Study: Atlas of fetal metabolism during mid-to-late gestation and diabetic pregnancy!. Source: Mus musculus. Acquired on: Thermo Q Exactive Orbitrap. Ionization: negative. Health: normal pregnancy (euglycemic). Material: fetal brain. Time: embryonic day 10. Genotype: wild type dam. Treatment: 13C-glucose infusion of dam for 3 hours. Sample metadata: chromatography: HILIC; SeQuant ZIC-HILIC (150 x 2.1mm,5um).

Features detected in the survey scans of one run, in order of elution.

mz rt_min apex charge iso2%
140.959 18.29 9.4e4 - -
334.966 18.29 9.0e4 - -
205.964 18.29 9.0e4 - -
465.853 18.29 8.7e4 - -
143.990 18.29 8.0e4 - -
643.793 18.29 7.4e4 - -
866.712 18.29 7.2e4 - -
315.400 18.29 7.2e4 - -
196.954 18.29 7.1e4 - -
228.835 18.29 6.9e4 - -
143.006 18.29 6.6e4 - -
402.882 18.29 6.6e4 - -
269.957 18.29 6.5e4 - -
228.904 18.29 6.4e4 - -
468.853 18.29 6.2e4 - -
749.756 18.29 6.2e4 - -
855.721 18.29 5.3e4 - -
970.676 18.29 5.3e4 - -
182.897 18.29 4.7e4 - -
183.028 18.29 4.3e4 - -
632.788 18.34 2.8e5 - -
399.882 18.34 2.7e5 - -
303.908 18.34 2.7e5 - -
100.956 18.34 2.4e5 - -
100.980 18.34 2.4e5 - -
81.989 18.34 2.3e5 - -
389.875 18.34 2.0e5 - -
150.961 18.34 2.0e5 - -
250.938 18.34 1.8e5 - -
266.928 18.34 1.7e5 - -
202.951 18.34 1.7e5 - -
180.959 18.34 1.7e5 - -
791.735 18.34 1.6e5 - -
601.802 18.34 1.6e5 - -
270.977 18.34 1.4e5 - -
296.918 18.34 1.4e5 - -
707.765 18.34 1.2e5 - -
568.829 18.34 1.2e5 - -
897.700 18.34 1.2e5 - -
696.772 18.34 1.1e5 - -
290.931 18.34 1.1e5 - -
184.938 18.34 1.0e5 - -
760.748 18.34 1.0e5 - -
199.954 18.34 9.6e4 - -
211.951 18.34 8.5e4 - -
271.936 18.34 8.3e4 - -
165.013 18.34 8.1e4 - -
109.984 18.34 7.9e4 - -
312.009 18.34 7.8e4 - -
73.726 18.34 7.8e4 - -
328.877 18.34 7.2e4 - -
134.971 18.34 7.2e4 - -
633.291 18.34 7.1e4 - -
158.987 18.34 6.8e4 - -
291.894 18.34 6.7e4 - -
580.309 18.34 6.6e4 2 -
115.000 18.34 6.5e4 - -
377.981 18.34 6.5e4 - -
160.963 18.34 6.4e4 - -
100.217 18.34 5.9e4 - -
166.970 18.34 5.7e4 - -
83.724 18.34 5.6e4 - -
478.854 18.34 4.6e4 - -
908.702 18.40 2.8e5 - -
188.931 18.40 2.7e5 - -
228.889 18.40 2.1e5 - -
383.887 18.40 2.1e5 - -
162.981 18.40 1.7e5 - -
166.979 18.40 1.6e5 - -
376.904 18.40 1.6e5 - -
188.955 18.40 1.4e5 - -
166.931 18.40 1.4e5 - -
334.916 18.40 1.3e5 - -
166.950 18.40 1.3e5 - -
416.897 18.40 1.3e5 - -
131.966 18.40 1.2e5 - -
184.993 18.40 1.2e5 - -
334.961 18.40 1.2e5 - -
183.023 18.40 1.1e5 - -
188.924 18.40 1.1e5 - -
100.991 18.40 9.9e4 - -
143.031 18.40 9.9e4 - -
205.005 18.40 9.8e4 - -
666.277 18.40 9.6e4 2 -
228.912 18.40 9.0e4 - -
560.313 18.40 9.0e4 - -
321.913 18.40 8.8e4 - -
332.899 18.40 8.0e4 - -
180.925 18.40 6.8e4 - -
246.896 18.40 6.6e4 - -
100.978 18.40 6.3e4 - -
144.993 18.40 5.9e4 - -
255.941 18.40 5.7e4 - -
162.972 18.40 5.3e4 - -
237.133 18.40 4.8e4 - -
334.935 18.40 4.7e4 - -
171.934 18.40 4.1e4 - -
122.979 18.46 1.2e5 - -
188.902 18.46 1.0e5 - -
122.946 18.46 9.8e4 - -
